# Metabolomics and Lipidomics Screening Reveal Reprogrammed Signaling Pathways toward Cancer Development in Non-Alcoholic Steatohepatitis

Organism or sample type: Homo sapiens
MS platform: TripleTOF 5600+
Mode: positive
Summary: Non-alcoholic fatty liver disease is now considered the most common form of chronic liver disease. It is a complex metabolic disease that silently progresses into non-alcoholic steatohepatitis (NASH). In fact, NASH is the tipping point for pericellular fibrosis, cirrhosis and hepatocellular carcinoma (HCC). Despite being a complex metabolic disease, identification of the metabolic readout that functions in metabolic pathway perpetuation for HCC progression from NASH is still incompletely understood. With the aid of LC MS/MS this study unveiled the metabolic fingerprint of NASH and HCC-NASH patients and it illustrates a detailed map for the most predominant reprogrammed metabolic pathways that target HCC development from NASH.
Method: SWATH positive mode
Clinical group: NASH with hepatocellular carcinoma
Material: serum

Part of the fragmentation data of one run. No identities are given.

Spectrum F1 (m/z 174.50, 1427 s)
158.1555	100
158.0941	50
151.1031	44
73.0659	36
150.1187	24
165.1356	20
153.1445	19
152.1465	19
135.1174	18
102.0928	12
57.0701	12
170.0976	10
121.0298	9
171.0955	5

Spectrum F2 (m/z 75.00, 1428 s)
60.0442	100
59.0585	27
72.0802	25
69.0456	24
61.0406	18
72.0503	15
57.0553	13
59.0469	9
53.0388	9
50.0162	4

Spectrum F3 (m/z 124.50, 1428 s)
73.0635	100
72.0816	95
106.0669	92
108.0782	87
93.0553	81
107.0686	75
122.0948	74
60.0422	61
78.0287	59
77.0358	54
120.0789	49
121.0966	37
65.0385	36
100.0712	34

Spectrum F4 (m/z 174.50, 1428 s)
158.1567	100
117.0607	45
93.0587	27
107.0795	19
135.0993	16
96.0770	14
71.0492	12
158.0983	12
57.0675	10
89.0551	9
73.0636	6
156.0823	6
153.1533	6
59.0458	4

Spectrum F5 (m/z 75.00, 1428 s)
60.0450	100
69.0447	40
72.0780	31
59.0507	30
71.0694	21
51.0215	17
60.0790	5

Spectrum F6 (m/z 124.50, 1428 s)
108.0811	100
106.0644	50
120.0794	42
73.0663	38
72.0819	35
103.0554	32
77.0395	31
60.0453	30
80.0463	28
115.0585	27
107.0677	27
79.0571	26
122.0973	25
109.0126	20

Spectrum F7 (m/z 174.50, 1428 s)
158.1557	100
59.0504	36
120.0474	11
135.1084	10
172.1111	9
159.1583	8
131.0672	8
117.0607	7
73.0658	7
55.0538	5
158.0929	4
91.0532	3

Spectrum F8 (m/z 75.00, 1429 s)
60.0429	100
59.0603	36
70.0640	16
53.0007	9
58.0258	5

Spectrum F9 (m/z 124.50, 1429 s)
108.0835	100
60.0446	77
109.0114	71
122.0953	67
73.0677	52
93.0598	52
92.0486	31
101.0808	29
72.0799	24
70.0671	18
56.0485	16
109.0761	15
107.0677	15
100.0738	14

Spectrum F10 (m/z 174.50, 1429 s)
158.1522	100
158.0998	48
117.0790	27
172.1148	17
170.0939	16
163.0335	16
159.1049	16
159.1548	16
154.0756	16
149.0237	15
162.0954	8
156.0787	8
149.1254	8
59.0479	5

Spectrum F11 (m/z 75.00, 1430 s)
60.0443	100
59.0590	21
70.0623	17
55.0549	15
53.0367	5

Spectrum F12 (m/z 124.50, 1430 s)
122.0963	100
108.0784	72
121.0935	70
65.0397	56
100.0739	43
73.0628	39
92.0545	36
77.0389	28
72.0804	27
109.0146	25
106.0645	25
91.0540	23
67.0469	17
62.9262	17

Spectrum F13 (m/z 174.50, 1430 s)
158.1537	100
170.0964	41
149.0249	29
135.1019	18
134.0982	18
158.0983	15
156.0823	15
65.0382	14
57.0713	12
77.0415	10
164.1498	10
102.0943	8
60.0494	6
159.1530	5

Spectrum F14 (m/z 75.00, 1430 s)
60.0431	100
59.0592	45
58.0355	16
53.0385	14
61.0406	13
72.0790	11
60.0801	7
70.0623	4
51.0260	3

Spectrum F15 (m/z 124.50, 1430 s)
72.0806	100
115.0586	91
108.0813	89
107.0784	77
122.0992	65
73.0645	60
91.0568	46
106.0673	39
109.0150	28
70.0646	27
60.0462	25
118.0652	23
109.0732	22
120.0824	12

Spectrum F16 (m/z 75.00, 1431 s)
60.0457	100
59.0559	44
73.0596	31
50.0152	10
69.0471	6
53.0409	5

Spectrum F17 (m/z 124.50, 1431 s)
108.0807	100
122.0952	70
72.0796	65
73.0663	58
106.0667	45
121.0649	42
60.0475	41
77.0399	38
107.0761	35
74.0673	33
91.0541	32
120.0825	32
113.0993	31
109.0113	20

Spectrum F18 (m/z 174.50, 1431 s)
158.1516	100
152.1372	52
158.1038	20
149.0212	19
136.0762	18
73.0644	18
57.0702	12
163.0500	7
105.0680	5

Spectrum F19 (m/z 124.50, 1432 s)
108.0783	100
122.0938	65
121.0907	45
73.0644	41
60.0427	37
110.0607	36
92.0471	33
106.0626	32
93.0558	20
77.0390	18
72.0790	17
63.0283	16
58.0640	16
120.0778	15

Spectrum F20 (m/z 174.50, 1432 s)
158.1521	100
163.0412	35
135.1060	25
170.0941	23
159.1568	14
102.0929	11
89.0611	10
73.0625	9
158.0941	9
150.1189	9
57.0329	5
149.0221	4
105.0709	4

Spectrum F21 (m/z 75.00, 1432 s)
60.0441	100
69.0458	18
65.0396	13
53.0397	12
51.0249	8
50.0161	4

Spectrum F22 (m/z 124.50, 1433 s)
72.0823	100
122.0960	41
73.0640	30
108.0841	24
77.0374	22
86.0607	21
100.0812	21
78.0357	18
109.0088	17
122.1118	15
121.0933	15
67.0456	11
60.0411	11
58.0623	10

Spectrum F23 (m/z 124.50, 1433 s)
109.0765	100
122.0945	82
108.0820	68
106.0639	54
77.0361	46
72.0803	42
100.0755	31
89.0576	29
121.0855	27
120.0807	27
93.0461	24
69.0693	20
67.0468	20
109.0117	19

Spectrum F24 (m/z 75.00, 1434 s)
60.0436	100
59.0598	46
69.0378	25
61.0384	23
70.0630	8
58.0635	7
55.0539	7
72.0402	6
72.0819	6
53.0351	5
58.0259	4
56.0464	4

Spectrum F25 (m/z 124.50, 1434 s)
108.0807	100
122.0961	62
72.0814	38
73.0645	34
107.0688	31
109.0139	29
93.0557	25
106.0615	24
60.0441	22
67.0492	19
118.0669	15
65.0404	15
59.0512	14
102.0872	14

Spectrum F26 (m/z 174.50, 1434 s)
158.1552	100
163.0445	31
109.0658	19
170.0866	16
149.0196	15
143.0746	15
135.1043	14
117.0607	13
96.0812	12
163.1256	8
159.1602	8
73.0631	5

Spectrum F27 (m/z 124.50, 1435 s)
108.0798	100
73.0673	53
109.0878	45
106.0684	45
92.0513	38
60.0450	34
93.0579	34
109.0982	27
109.0097	27
122.0604	19
80.0538	16
59.0468	13
58.0635	13
53.0398	13

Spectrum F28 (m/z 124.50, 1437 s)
108.0748	100
122.0946	94
110.0604	56
122.0592	53
72.0771	50
120.0806	46
73.0613	46
102.0969	43
109.0104	33
106.0646	33
81.0666	29
80.0442	28
60.0438	25
109.0788	22

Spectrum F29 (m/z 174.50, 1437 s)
158.1546	100
149.0250	35
157.0840	24
152.1445	6
59.0474	6
102.0898	5
93.0665	5

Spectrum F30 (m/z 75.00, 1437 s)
60.0443	100
70.0637	28
53.0373	15
61.0449	14
72.0834	12
59.0609	8
51.0228	5
52.0274	3

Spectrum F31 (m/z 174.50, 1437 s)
158.1539	100
161.1060	16
156.0873	16
102.0884	13
67.0525	5
55.0548	5

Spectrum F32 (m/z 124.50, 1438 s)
122.0973	100
109.0710	88
106.0562	62
72.0824	46
108.0822	25
73.0620	20
120.0764	13
59.0502	9

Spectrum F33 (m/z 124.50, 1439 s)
122.0981	100
108.0849	34
89.0659	24
73.0659	22
65.0386	21
107.0693	20
59.0487	15
77.0396	14
114.0973	14
108.0677	13
72.0803	11
60.0452	10
94.0635	9
120.0423	7

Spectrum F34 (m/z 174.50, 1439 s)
158.1505	100
170.0924	30
152.1468	11
109.1014	5
59.0502	4

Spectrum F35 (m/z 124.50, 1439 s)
108.0776	100
72.0836	63
92.0450	55
114.0876	47
77.0323	34
122.0956	34
106.0662	27
107.0752	27
73.0644	23
120.0407	19
120.0717	19
93.0436	17
83.0586	16
65.0363	14

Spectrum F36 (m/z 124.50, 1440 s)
122.0968	100
108.0798	81
67.0447	80
65.0367	63
93.0600	62
60.0436	55
80.0473	46
120.0762	43
109.0098	41
106.0634	40
58.0630	39
91.0641	37
72.0760	22
83.0521	12

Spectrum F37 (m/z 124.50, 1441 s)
121.0887	100
72.0775	96
106.0612	94
109.0775	86
122.0903	83
73.0613	78
108.0783	62
107.0694	62
77.0401	53
88.0808	42
65.0396	36
64.9235	36
60.0433	35
91.0544	29

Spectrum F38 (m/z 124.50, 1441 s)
107.0744	100
108.0814	75
109.0815	75
72.0842	72
122.0946	71
109.0167	50
73.0678	34
106.0684	33
100.0751	32
91.0612	23
77.0406	21
60.0450	19
65.0430	13
53.0428	6

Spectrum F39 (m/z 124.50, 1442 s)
72.0785	100
122.0973	86
65.0370	84
108.0763	81
73.0631	61
60.0436	56
106.0677	53
77.0377	45
78.0256	34
69.0336	32
67.0423	21
114.0891	21
51.0230	18
120.0669	14

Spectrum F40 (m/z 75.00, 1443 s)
60.0444	100
59.0474	40
72.0419	22
70.0639	22
69.0454	16
53.0362	10
67.0550	5

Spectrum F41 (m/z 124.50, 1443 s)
122.0966	100
72.0780	80
108.0775	78
109.0054	62
114.0898	50
91.0563	34
73.0622	34
65.0416	29
111.0808	25
106.0692	24
60.0447	21
81.0539	21
62.9274	19
80.0521	18

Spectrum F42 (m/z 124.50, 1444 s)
106.0619	100
108.0774	76
122.0973	75
72.0802	33
66.0446	32
91.0513	28
58.0280	22
109.0112	20
59.0469	15
56.0496	14
53.0357	14
81.0773	13
92.0477	9
89.0591	9

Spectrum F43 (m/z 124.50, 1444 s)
73.0667	100
122.0990	86
108.0829	55
72.0792	45
77.0389	42
106.0669	40
65.0371	31
57.0606	29
60.0462	22
51.0219	21
94.0680	19
91.0573	18
61.0428	15
107.0722	10

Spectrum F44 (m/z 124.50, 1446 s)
72.0796	100
93.0505	80
108.0824	65
60.0454	64
122.0997	61
107.0648	57
67.0423	56
72.0403	53
73.0634	47
103.0483	42
78.0325	24
100.0733	21
77.0414	12
58.0624	10

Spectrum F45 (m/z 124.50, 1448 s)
122.0951	100
108.0784	55
72.0837	44
106.0647	43
121.0919	38
100.0752	28
89.0531	26
109.0118	22
58.0764	21
103.0532	21
79.0562	19
65.0375	17
60.0468	16
73.0638	12

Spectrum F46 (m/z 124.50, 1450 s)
72.0817	100
108.0777	15
58.0323	11
58.0689	11
122.0979	10
93.0599	9
60.0473	7
120.0762	5
77.0364	4

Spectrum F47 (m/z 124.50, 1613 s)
122.1009	100
108.0812	26
106.0647	26
103.0547	19
59.0490	10
65.0396	5

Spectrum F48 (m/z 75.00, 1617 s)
60.0448	100
70.0677	16
72.0436	8
53.0429	5

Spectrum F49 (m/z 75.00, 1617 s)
60.0449	100
59.0546	13
70.0675	9
55.0539	6
72.0814	6
69.0469	6
56.0473	6
61.0374	5
53.0419	5
51.0212	4
73.0673	3
58.0312	2
58.0646	2
57.0318	2

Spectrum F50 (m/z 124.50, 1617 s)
122.0956	100
108.0818	59
107.0544	53
73.0648	40
106.0648	37
72.0811	31
60.0454	27
121.0943	26
77.0372	26
55.0539	25
119.0589	23
109.0090	23
80.0494	23
122.0591	22

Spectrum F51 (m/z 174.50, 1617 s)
158.1540	100
158.0931	34
171.0975	19
102.0910	15
162.1247	15
172.1009	14
156.0825	13
123.0778	13
135.1022	12
159.1586	12
157.0822	11
170.0942	11
149.0197	10
152.1443	9

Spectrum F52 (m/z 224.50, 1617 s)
149.0230	100
177.0523	45
133.1018	42
205.1614	26
202.1705	22
207.1778	20
201.1423	20
217.1036	18
218.1904	18
218.1111	18
205.1128	18
200.1515	17
121.0274	17
184.1076	17

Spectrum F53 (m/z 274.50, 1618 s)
149.0241	100
150.0303	19
256.3003	17
270.2874	11
205.0917	10
153.0677	7
81.0710	4
251.2008	4
121.0951	3
119.0903	3
206.0909	3
201.0458	3
95.0918	2
67.0553	2

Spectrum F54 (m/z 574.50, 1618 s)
559.4694	100
560.4755	63
557.4604	49
561.4836	39
550.6403	39
559.3780	16
553.4636	16
570.4264	13
569.4442	12
563.5295	8
557.3694	8
551.4591	8
533.4940	8
177.1638	6

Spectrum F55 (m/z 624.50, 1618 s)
617.4708	100
615.4357	78
601.4932	58
618.4802	48
610.1901	46
355.0757	42
613.4301	39
612.1993	31
619.4833	30
609.4517	29
611.1964	26
613.2056	26
356.0880	22
601.4465	22

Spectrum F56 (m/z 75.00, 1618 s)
60.0436	100
59.0486	72
69.0439	38
70.0641	30
61.0379	28
51.0229	13
53.0374	12
65.0368	10
53.0020	9
67.0519	7
72.0780	6
55.0533	6
58.0278	5
58.0648	5

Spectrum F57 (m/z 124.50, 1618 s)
122.0920	100
80.0486	92
108.0743	91
121.0912	77
59.0485	69
107.0649	64
118.0836	53
65.0378	50
58.0639	49
109.0095	47
77.0377	44
106.0639	44
93.0564	43
81.0579	42

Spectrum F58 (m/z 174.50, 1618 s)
158.1534	100
162.1215	35
135.0920	31
149.0218	24
171.0979	23
163.1241	22
102.0917	22
158.0942	19
157.0845	18
93.0603	17
133.0646	16
170.0970	15
159.1564	13
121.0823	13

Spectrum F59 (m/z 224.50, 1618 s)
205.1581	100
149.0232	70
220.1809	37
207.1747	36
93.0689	35
121.0993	31
95.0842	30
67.0542	29
91.0536	27
81.0696	27
217.1060	27
107.0852	26
203.1496	26
219.1802	25

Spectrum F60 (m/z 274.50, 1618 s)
149.0227	100
81.0687	18
95.0844	16
263.2357	16
67.0535	14
256.2991	14
135.1162	10
251.1985	10
150.0250	9
123.1153	8
270.2784	8
109.1006	8
245.2254	8
133.1005	7

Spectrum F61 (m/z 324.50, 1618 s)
301.1364	100
281.2465	77
263.2329	41
304.2999	38
312.3567	35
279.2327	35
133.0929	31
302.2203	28
282.2567	28
299.2577	24
303.1490	23
245.2258	22
264.2378	21
81.0684	21

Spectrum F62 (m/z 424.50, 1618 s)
405.3724	100
403.3546	73
406.3767	35
417.3529	31
415.3555	30
165.0893	29
421.3501	22
407.3304	22
419.3493	21
415.2571	21
404.3536	21
149.0200	19
413.3389	19
133.0908	18

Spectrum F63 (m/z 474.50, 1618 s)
461.3870	100
469.3976	92
463.3886	82
459.3817	81
441.3725	67
433.3710	64
443.3872	61
415.3560	50
467.3860	47
465.3692	47
457.3622	46
471.3481	45
471.4148	39
451.3786	37

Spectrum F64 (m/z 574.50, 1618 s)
559.4678	100
561.4794	73
557.4540	68
560.4725	63
569.4175	47
563.4251	45
562.4869	36
279.2307	36
558.4584	29
550.6266	26
571.4308	23
533.4553	20
541.4584	19
570.4225	19

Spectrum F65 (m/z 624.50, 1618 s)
617.4686	100
619.4851	72
615.4467	57
618.4744	50
620.4910	32
613.4236	31
616.4529	27
601.4747	27
600.4642	16
607.4335	14
614.4279	14
605.4194	14
609.4496	13
577.4819	12

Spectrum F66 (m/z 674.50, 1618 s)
655.4265	100
653.4169	89
663.4565	87
657.4468	87
656.4264	52
671.4038	49
664.4573	47
661.4635	41
652.4086	41
651.3878	39
665.4598	33
654.4100	32
651.4589	29
659.4578	24

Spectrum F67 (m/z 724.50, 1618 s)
184.0747	100
701.5553	97
705.5359	81
707.5332	78
719.5206	74
721.5250	73
701.4092	69
709.4554	64
717.5360	62
712.5906	61
703.5681	59
713.5555	56
309.2816	54
714.5521	50

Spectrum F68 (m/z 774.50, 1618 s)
751.6155	100
617.4728	78
767.5301	74
757.3527	72
752.6166	63
759.5471	60
755.3474	57
757.5529	51
184.0742	49
771.3278	48
753.5731	46
755.5421	45
756.5558	43
753.3312	41

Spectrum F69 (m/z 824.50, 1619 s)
806.5629	100
807.5613	55
817.5710	49
804.5557	44
815.5983	43
821.5733	40
819.5772	35
811.5469	34
805.5550	33
813.6254	33
820.5132	32
801.6004	32
803.5549	31
802.5932	30

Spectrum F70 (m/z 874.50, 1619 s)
862.6171	100
844.6025	73
863.6060	72
857.5561	71
520.5052	68
856.5795	65
872.5387	55
859.5394	54
860.6011	48
603.5219	47
861.6093	43
865.5978	42
845.6115	40
858.5762	40

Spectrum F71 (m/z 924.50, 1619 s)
909.5524	100
901.5668	94
900.5782	80
910.5527	52
902.5706	52
911.5575	49
912.6108	47
627.5349	38
913.1240	34
903.5270	29
907.5788	28
913.6115	28
309.2806	28
908.6183	28

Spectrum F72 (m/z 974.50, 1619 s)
956.6517	100
952.6451	78
957.1626	77
953.1499	66
967.6407	61
957.6608	59
309.2786	56
307.2638	50
951.6115	45
963.4847	44
954.6382	43
969.6019	43
967.1337	42
323.2588	42

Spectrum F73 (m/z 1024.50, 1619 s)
1022.6775	100
1001.1725	88
1001.6735	79
1017.6811	74
1018.6951	73
1019.1823	71
307.2620	60
1007.6637	59
1011.1642	59
1000.6722	57
1010.6749	56
1006.6660	53
1019.6844	53
1011.6458	53

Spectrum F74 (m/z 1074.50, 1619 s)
1063.6364	100
1062.6310	87
1060.6193	69
1061.6420	64
1059.6931	44
1068.6421	43
1064.6553	43
1055.6669	41
1066.6853	41
1067.7209	38
1069.7036	37
1052.6816	34
1063.2025	33
1067.2089	31

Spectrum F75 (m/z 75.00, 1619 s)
69.0449	100
59.0519	54
70.0652	21
60.0467	16
61.0379	11
60.0817	8
53.0012	5
65.0388	4
53.0388	4
58.0287	3
56.9643	3
55.0547	3
68.0504	3
73.0582	2

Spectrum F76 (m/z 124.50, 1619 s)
118.0861	100
58.0641	78
122.0864	53
108.0693	47
80.0488	40
121.0881	31
107.0600	29
59.0484	27
109.0752	26
81.0553	25
59.0718	24
106.0649	21
111.0911	20
93.0452	20

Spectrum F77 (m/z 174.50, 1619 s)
135.0911	100
162.1151	79
158.1530	77
133.0652	52
121.0738	47
120.0781	42
160.0942	35
135.0442	35
149.0215	32
91.0524	31
161.1018	30
136.0858	28
163.1227	26
158.0970	24

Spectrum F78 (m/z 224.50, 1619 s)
205.1590	100
149.0239	80
93.0700	50
202.1808	48
81.0695	43
189.1639	40
121.1003	36
95.0851	35
163.1512	33
91.0544	30
79.0538	30
220.1816	29
177.1313	27
67.0539	27

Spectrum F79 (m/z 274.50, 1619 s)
149.0212	100
81.0684	13
95.0842	13
67.0535	12
263.2346	11
150.0241	10
245.2219	9
251.1966	8
205.0848	7
123.1163	7
135.1150	6
133.0995	6
121.0990	6
109.1010	6

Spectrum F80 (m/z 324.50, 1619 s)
281.2466	100
301.1370	79
307.2572	74
304.2992	62
263.2367	61
123.1152	58
245.2182	58
112.8939	55
314.2122	55
202.1079	54
319.1301	51
307.2102	49
279.2322	48
97.0977	47

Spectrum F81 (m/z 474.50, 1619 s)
459.3855	100
433.3664	92
461.3930	81
341.0191	74
441.3712	72
415.3593	71
469.3960	71
445.1219	64
443.3878	43
457.3651	43
431.3624	42
451.3796	39
429.0879	38
463.3937	37

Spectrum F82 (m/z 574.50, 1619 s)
559.4672	100
557.4525	71
563.4229	60
560.4728	57
561.4803	54
569.4191	45
279.2304	35
562.4869	30
558.4604	30
571.4305	24
564.4313	23
550.6267	23
533.4547	23
551.4650	22

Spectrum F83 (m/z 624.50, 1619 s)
617.4686	100
615.4449	64
619.4835	57
618.4733	44
613.4229	39
616.4515	28
620.4914	25
607.4319	23
605.4190	20
614.4282	19
601.4759	18
609.4486	14
603.4124	13
600.4626	12

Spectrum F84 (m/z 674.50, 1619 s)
655.4309	100
653.4118	80
657.4399	77
669.3627	66
671.4068	62
661.4438	61
656.4313	42
659.3954	37
663.4609	36
654.4022	35
667.3658	31
653.5446	31
658.4387	30
651.3840	29

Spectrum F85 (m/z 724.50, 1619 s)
184.0735	100
701.5611	60
717.3469	56
715.3243	51
703.5677	48
704.5330	47
717.5336	43
309.2765	42
709.5289	41
705.5559	40
709.3607	39
706.5352	35
719.3605	33
721.5184	32

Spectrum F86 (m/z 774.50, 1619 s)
751.6212	100
752.6236	64
184.0728	49
756.5566	34
753.6176	28
767.5494	25
754.5427	22
761.5561	22
757.5446	20
751.3370	19
769.5588	18
753.3340	17
759.2532	14
767.3260	13

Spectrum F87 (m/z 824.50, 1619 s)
806.5712	100
807.5745	60
808.5779	33
184.0730	29
820.5319	28
821.5306	22
805.5577	20
802.5585	18
817.5970	17
816.5686	15
819.5767	14
803.6007	12
804.5440	12
810.5474	12

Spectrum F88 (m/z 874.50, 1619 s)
603.5283	100
627.5297	84
857.5679	71
859.5117	71
863.5959	70
872.5604	70
856.5798	62
862.6029	60
858.5854	57
861.6055	52
860.6089	48
577.5143	47
860.5474	46
520.5020	45

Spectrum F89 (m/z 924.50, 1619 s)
909.5457	100
901.5416	93
627.5311	68
910.5524	61
900.5774	55
911.5425	48
902.5402	48
628.5358	39
903.5345	37
904.5755	32
912.5605	32
907.5359	29
908.6010	25
629.5403	21

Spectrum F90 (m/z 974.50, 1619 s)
963.4750	100
965.5010	71
953.6539	63
952.5844	58
959.5974	53
956.6497	52
964.4816	52
957.1468	51
953.1455	49
957.6541	49
967.1378	46
955.1337	43
961.1543	41
960.6191	41

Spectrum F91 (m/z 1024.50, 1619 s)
1007.6870	100
1022.6652	86
1005.6490	69
1006.6721	63
1004.6543	53
1017.6566	48
1010.6473	47
1016.6565	46
1012.6776	46
1006.7660	45
1020.7169	40
1008.6748	39
1022.1191	38
520.5076	36
